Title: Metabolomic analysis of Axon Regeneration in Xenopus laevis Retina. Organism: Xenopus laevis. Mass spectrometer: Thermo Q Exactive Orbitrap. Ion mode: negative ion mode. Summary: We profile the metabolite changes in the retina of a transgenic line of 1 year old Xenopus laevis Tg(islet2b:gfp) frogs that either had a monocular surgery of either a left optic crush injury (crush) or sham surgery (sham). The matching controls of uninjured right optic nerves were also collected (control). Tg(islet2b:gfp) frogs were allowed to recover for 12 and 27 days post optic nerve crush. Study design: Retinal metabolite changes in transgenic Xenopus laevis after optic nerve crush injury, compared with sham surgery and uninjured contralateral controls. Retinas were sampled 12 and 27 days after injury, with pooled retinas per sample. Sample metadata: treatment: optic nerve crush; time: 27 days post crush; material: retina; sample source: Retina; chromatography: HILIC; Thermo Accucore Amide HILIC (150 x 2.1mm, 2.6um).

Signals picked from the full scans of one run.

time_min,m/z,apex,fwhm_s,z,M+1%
13.46,250.112,3.1e3,10,-,-
13.46,171.870,3.0e3,9,-,-
13.46,420.603,3.0e3,18,-,-
13.46,163.846,3.0e3,8,-,-
13.46,280.070,2.9e3,14,-,-
13.46,223.798,2.8e3,8,-,-
13.46,127.896,2.6e3,5,-,-
13.46,72.942,2.4e3,7,-,-
13.46,156.056,2.3e3,3,-,-
13.46,182.896,2.3e3,7,-,-
13.46,447.673,2.3e3,5,-,-
13.46,183.889,2.2e3,13,-,-
13.46,298.097,2.1e3,12,-,-
13.48,422.231,2.2e3,10,-,-
13.52,164.836,3.2e4,6,-,-
13.53,127.000,3.9e4,4,-,-
13.53,158.846,2.9e4,4,-,-
13.53,187.860,1.6e4,4,-,-
13.53,223.849,1.4e4,3,-,-
13.53,421.227,1.2e4,10,-,-
13.53,194.988,1.2e4,5,-,-
13.53,262.976,1.2e4,5,-,-
13.53,119.946,1.0e4,4,-,-
13.53,170.944,1.0e4,10,-,-
13.53,330.964,7.4e3,14,-,-
13.53,264.935,4.8e3,16,-,-
13.53,150.941,3.5e3,10,-,-
13.53,157.862,3.0e3,8,-,-
13.53,142.974,2.3e3,18,-,-
13.53,789.382,2.2e3,16,-,-
13.62,82.971,3.2e4,7,-,-
13.66,205.839,4.6e4,8,-,-
13.66,207.836,4.6e4,4,-,-
13.66,235.084,4.1e4,8,-,-
13.66,259.816,3.6e4,4,-,-
13.66,127.000,2.9e4,4,-,-
13.66,158.846,2.5e4,5,-,-
13.66,161.841,2.3e4,4,-,-
13.66,248.961,2.2e4,4,-,-
13.66,381.160,2.1e4,4,1,23
13.66,123.901,1.9e4,4,-,-
13.66,159.844,1.8e4,10,-,-
13.66,140.912,1.7e4,4,-,-
13.66,209.833,1.6e4,4,-,-
13.66,223.849,1.5e4,12,-,-
13.66,134.894,1.5e4,4,-,-
13.66,188.897,1.3e4,4,-,-
13.66,119.946,1.3e4,4,-,-
13.66,129.975,1.2e4,4,-,-
13.66,214.135,1.2e4,4,-,-
13.66,286.081,1.2e4,9,-,-
13.66,194.988,1.1e4,4,-,-
13.66,421.227,1.1e4,4,-,-
13.66,148.006,9.6e3,8,-,-
13.66,116.003,9.4e3,4,-,-
13.66,155.873,9.3e3,4,-,-
13.66,135.970,9.2e3,4,-,-
13.66,200.119,9.0e3,10,-,-
13.66,190.894,8.6e3,5,-,-
13.66,116.927,8.6e3,4,-,-
13.66,262.976,8.2e3,5,-,-
13.66,142.909,8.0e3,4,-,-
13.66,471.710,7.7e3,6,-,-
13.66,150.886,7.2e3,6,-,-
13.66,167.931,7.0e3,4,-,-
13.66,330.964,7.0e3,9,-,-
13.66,219.097,6.7e3,8,-,-
13.66,253.827,6.7e3,6,-,-
13.66,177.844,6.4e3,7,-,-
13.66,153.868,6.3e3,5,-,-
13.66,236.096,6.3e3,6,-,-
13.66,166.915,5.8e3,4,-,-
13.66,146.965,5.5e3,9,-,-
13.66,264.935,5.3e3,7,-,-
13.66,280.070,5.3e3,5,-,-
13.66,167.836,5.2e3,4,-,-
13.66,152.883,5.2e3,8,-,-
13.66,155.865,4.5e3,5,-,-
13.66,197.038,4.5e3,4,-,-
13.66,278.073,4.1e3,10,-,-
13.66,250.112,3.9e3,10,-,-
13.66,72.942,3.9e3,4,-,-
13.66,231.071,3.7e3,12,-,-
13.66,144.922,3.6e3,5,-,-
13.66,325.185,3.5e3,9,-,-
13.66,209.061,3.4e3,9,-,-
13.66,182.988,3.3e3,6,-,-
13.66,163.988,3.2e3,5,-,-
13.66,311.169,3.1e3,13,-,-
13.66,211.973,3.0e3,9,-,-
13.66,157.871,3.0e3,7,-,-
13.66,142.896,2.5e3,14,-,-
13.66,184.019,2.3e3,24,-,-
13.71,82.971,4.6e4,5,-,-
13.71,84.950,4.4e4,13,-,-
13.71,92.927,2.5e4,5,-,-
13.71,119.034,2.0e4,8,-,-
13.71,94.989,1.2e4,4,-,-
13.71,96.986,4.6e3,7,-,-
13.74,158.846,2.4e4,5,-,-
